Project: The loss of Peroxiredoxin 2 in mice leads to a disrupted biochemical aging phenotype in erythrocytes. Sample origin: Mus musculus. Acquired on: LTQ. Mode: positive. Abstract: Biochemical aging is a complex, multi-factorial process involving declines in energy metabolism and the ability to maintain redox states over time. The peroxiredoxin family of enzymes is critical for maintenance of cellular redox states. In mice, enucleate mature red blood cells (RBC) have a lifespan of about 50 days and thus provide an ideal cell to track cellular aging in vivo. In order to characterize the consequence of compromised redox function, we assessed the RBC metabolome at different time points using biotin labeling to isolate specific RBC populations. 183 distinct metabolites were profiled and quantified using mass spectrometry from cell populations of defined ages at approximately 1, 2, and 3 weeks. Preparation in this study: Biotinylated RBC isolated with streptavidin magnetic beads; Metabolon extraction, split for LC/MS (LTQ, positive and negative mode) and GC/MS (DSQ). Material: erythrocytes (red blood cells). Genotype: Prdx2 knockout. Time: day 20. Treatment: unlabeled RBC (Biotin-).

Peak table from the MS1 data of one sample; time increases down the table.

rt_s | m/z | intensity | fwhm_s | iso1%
336 | 211.1 | 1.8e4 | 3 | -
336 | 881.8 | 1.3e4 | 3 | -
336 | 260.1 | 1.3e4 | 3 | -
336 | 294.2 | 1.2e4 | 5 | -
336 | 650.4 | 4.8e4 | 6 | -
336 | 556.2 | 4.1e4 | 5 | 52
336 | 697.5 | 2.1e4 | 2 | -
336 | 446.2 | 1.9e4 | 2 | -
336 | 884.5 | 1.5e4 | 4 | -
336 | 800.8 | 1.5e4 | 2 | -
336 | 118.2 | 1.4e4 | 2 | -
336 | 607.4 | 1.3e4 | 3 | -
336 | 652.5 | 1.3e4 | 3 | -
336 | 804.2 | 3.0e4 | 5 | -
336 | 241.2 | 1.3e4 | 6 | -
336 | 767.6 | 1.2e4 | 3 | -
337 | 828.5 | 6.8e4 | 5 | 76
337 | 728.5 | 4.1e4 | 8 | 73
337 | 684.4 | 1.1e4 | 2 | -
337 | 222.2 | 1.1e4 | 3 | -
337 | 819.7 | 1.8e4 | 3 | -
337 | 658.5 | 1.2e4 | 4 | -
337 | 775.6 | 1.2e4 | 2 | -
337 | 404.1 | 5.7e4 | 2 | 39
337 | 764.1 | 5.5e4 | 3 | -
337 | 714.7 | 3.0e4 | 1 | 73
337 | 614.3 | 1.7e4 | 3 | -
337 | 570.4 | 1.7e4 | 3 | -
338 | 708.5 | 2.4e4 | 3 | -
338 | 634.5 | 1.4e4 | 3 | -
338 | 891.1 | 8.2e4 | 2 | -
338 | 890.1 | 6.0e4 | 2 | -
338 | 914.2 | 2.6e4 | 2 | -
338 | 540.3 | 2.6e4 | 3 | -
338 | 825.8 | 2.5e4 | 3 | -
338 | 913.1 | 2.4e4 | 1 | -
338 | 526.4 | 2.1e4 | 3 | -
338 | 730.2 | 1.9e4 | 4 | -
338 | 888.2 | 1.7e4 | 2 | -
338 | 889.0 | 1.6e4 | 2 | -
338 | 910.9 | 1.3e4 | 2 | -
339 | 541.4 | 3.2e4 | 2 | -
339 | 539.3 | 2.0e4 | 5 | -
339 | 616.0 | 1.7e4 | 4 | -
339 | 438.5 | 6.7e4 | 3 | -
339 | 497.4 | 2.7e4 | 4 | -
339 | 443.5 | 2.4e4 | 7 | -
339 | 532.2 | 2.0e4 | 3 | -
339 | 843.5 | 1.9e4 | 5 | -
339 | 137.1 | 1.4e4 | 7 | -
339 | 281.2 | 1.3e4 | 11 | -
339 | 701.9 | 1.3e4 | 2 | -
339 | 115.1 | 1.3e4 | 5 | -
339 | 731.5 | 6.2e4 | 4 | -
339 | 768.1 | 3.4e4 | 2 | -
339 | 256.3 | 2.7e4 | 5 | -
339 | 530.0 | 1.5e4 | 2 | -
339 | 239.3 | 1.5e4 | 4 | -
340 | 737.6 | 6.2e4 | 3 | 29
340 | 350.2 | 2.5e4 | 2 | -
340 | 212.2 | 2.0e4 | 3 | -
340 | 716.1 | 1.1e4 | 3 | -
340 | 678.4 | 2.6e4 | 3 | -
340 | 692.3 | 2.4e4 | 4 | -
340 | 315.1 | 2.2e4 | 2 | -
340 | 510.3 | 2.2e4 | 4 | -
340 | 237.2 | 1.7e4 | 9 | -
340 | 724.5 | 1.7e4 | 5 | -
340 | 641.3 | 1.6e4 | 3 | -
340 | 872.3 | 1.4e4 | 3 | -
340 | 236.1 | 1.4e4 | 7 | -
340 | 527.4 | 1.3e4 | 9 | -
340 | 713.6 | 1.1e4 | 6 | -
341 | 411.9 | 6.5e4 | 5 | -
341 | 204.2 | 5.6e4 | 33 | -
341 | 455.3 | 5.3e4 | 2 | -
341 | 722.6 | 4.8e4 | 2 | -
341 | 501.9 | 4.3e4 | 2 | -
341 | 217.2 | 4.0e4 | 2 | -
341 | 206.2 | 3.9e4 | 4 | -
341 | 306.5 | 3.5e4 | 3 | -
341 | 740.4 | 3.2e4 | 2 | -
341 | 160.3 | 3.0e4 | 3 | -
341 | 224.1 | 2.9e4 | 5 | -
341 | 268.2 | 2.5e4 | 3 | -
341 | 280.2 | 2.4e4 | 5 | -
341 | 303.1 | 2.2e4 | 2 | -
341 | 380.3 | 2.2e4 | 5 | -
341 | 190.1 | 2.1e4 | 4 | -
341 | 257.2 | 2.0e4 | 4 | -
341 | 231.1 | 1.7e4 | 10 | -
341 | 504.2 | 1.7e4 | 10 | -
341 | 155.1 | 1.7e4 | 4 | -
341 | 466.3 | 1.5e4 | 2 | -
341 | 454.1 | 7.4e4 | 4 | -
341 | 435.4 | 5.4e4 | 8 | -
341 | 329.4 | 5.3e4 | 3 | -
341 | 282.3 | 5.0e4 | 2 | -
341 | 336.7 | 4.5e4 | 4 | -
341 | 450.0 | 3.7e4 | 3 | -
341 | 365.4 | 3.3e4 | 4 | -
341 | 372.1 | 3.3e4 | 2 | -
341 | 174.3 | 3.3e4 | 2 | -
341 | 412.7 | 3.0e4 | 2 | -
341 | 215.2 | 3.0e4 | 3 | -
341 | 299.2 | 3.0e4 | 2 | -
341 | 278.2 | 2.9e4 | 3 | -
341 | 400.4 | 2.8e4 | 2 | -
341 | 398.2 | 2.7e4 | 3 | -
341 | 824.1 | 2.7e4 | 3 | -
341 | 486.3 | 2.7e4 | 4 | -
341 | 436.2 | 2.7e4 | 4 | -
341 | 374.2 | 2.7e4 | 2 | -
341 | 490.2 | 2.3e4 | 4 | -
341 | 327.2 | 2.3e4 | 3 | -
341 | 558.4 | 2.1e4 | 2 | -
341 | 827.1 | 2.0e4 | 6 | -
341 | 342.2 | 1.9e4 | 3 | -
341 | 507.5 | 1.9e4 | 11 | -
341 | 274.2 | 1.8e4 | 2 | -
341 | 284.3 | 1.8e4 | 4 | -
341 | 644.4 | 1.7e4 | 3 | -
341 | 262.2 | 1.6e4 | 5 | -
341 | 131.2 | 1.5e4 | 5 | -
341 | 845.2 | 1.4e4 | 6 | -
341 | 424.2 | 1.3e4 | 3 | -
341 | 410.5 | 7.6e4 | 4 | -
341 | 418.4 | 5.9e4 | 9 | -
341 | 829.5 | 4.5e4 | 3 | -
341 | 436.0 | 4.2e4 | 3 | 36
341 | 361.3 | 4.0e4 | 3 | -
341 | 434.3 | 3.8e4 | 4 | -
341 | 890.0 | 3.5e4 | 4 | -
341 | 283.2 | 3.4e4 | 3 | -
341 | 501.2 | 3.3e4 | 3 | -
341 | 786.5 | 3.0e4 | 7 | -
341 | 308.2 | 2.6e4 | 2 | -
341 | 338.3 | 2.5e4 | 3 | -
341 | 422.3 | 2.5e4 | 2 | -
341 | 298.3 | 2.4e4 | 4 | -
341 | 344.2 | 2.4e4 | 4 | -
341 | 499.6 | 2.4e4 | 2 | -
341 | 852.5 | 2.3e4 | 4 | 84
341 | 339.3 | 2.3e4 | 5 | -
341 | 485.5 | 2.2e4 | 4 | -
341 | 622.4 | 2.2e4 | 4 | -
341 | 771.5 | 2.2e4 | 4 | -
341 | 213.1 | 2.1e4 | 5 | -
341 | 803.4 | 2.1e4 | 3 | -
341 | 491.3 | 2.1e4 | 5 | -
341 | 332.1 | 2.0e4 | 4 | -
341 | 265.2 | 1.9e4 | 8 | -
341 | 740.8 | 1.9e4 | 3 | -
341 | 850.3 | 1.8e4 | 3 | -
341 | 610.1 | 1.8e4 | 3 | -
341 | 903.6 | 1.8e4 | 3 | -
341 | 340.5 | 1.8e4 | 4 | -
341 | 640.5 | 1.6e4 | 8 | -
341 | 542.3 | 1.5e4 | 6 | -
341 | 291.3 | 1.5e4 | 3 | -
341 | 132.3 | 1.4e4 | 5 | -
341 | 874.4 | 1.4e4 | 5 | -
341 | 194.1 | 1.3e4 | 2 | -
341 | 277.3 | 1.3e4 | 4 | -
341 | 907.6 | 1.2e4 | 3 | -
341 | 656.2 | 1.1e4 | 4 | -
342 | 811.0 | 7.1e4 | 4 | -
342 | 772.6 | 5.7e4 | 3 | 55
342 | 478.1 | 4.2e4 | 3 | 39
342 | 363.3 | 3.9e4 | 3 | -
342 | 281.7 | 3.7e4 | 3 | -
342 | 846.4 | 3.7e4 | 2 | 48
342 | 409.9 | 3.5e4 | 4 | -
342 | 876.5 | 2.9e4 | 2 | 41
342 | 433.5 | 2.8e4 | 6 | -
342 | 769.8 | 2.6e4 | 4 | -
342 | 371.4 | 2.3e4 | 2 | -
342 | 320.3 | 2.3e4 | 4 | -
342 | 352.3 | 2.2e4 | 4 | -
342 | 449.5 | 2.1e4 | 4 | -
342 | 216.2 | 2.0e4 | 6 | -
342 | 251.2 | 2.0e4 | 3 | -
342 | 748.5 | 1.8e4 | 4 | -
342 | 878.4 | 1.7e4 | 4 | -
342 | 514.2 | 1.7e4 | 4 | -
342 | 429.2 | 1.7e4 | 4 | -
342 | 143.1 | 1.6e4 | 3 | -
342 | 287.3 | 1.6e4 | 4 | -
342 | 509.6 | 1.6e4 | 3 | -
342 | 885.0 | 1.5e4 | 5 | -
342 | 259.3 | 1.5e4 | 3 | -
342 | 646.5 | 1.4e4 | 2 | -
342 | 866.6 | 1.4e4 | 2 | -
342 | 880.6 | 1.3e4 | 4 | -
342 | 569.2 | 1.3e4 | 4 | -
342 | 567.8 | 1.3e4 | 7 | -
342 | 293.3 | 1.2e4 | 6 | -
342 | 673.6 | 1.2e4 | 4 | -
342 | 766.4 | 7.4e4 | 5 | 47
342 | 482.2 | 5.6e4 | 3 | -
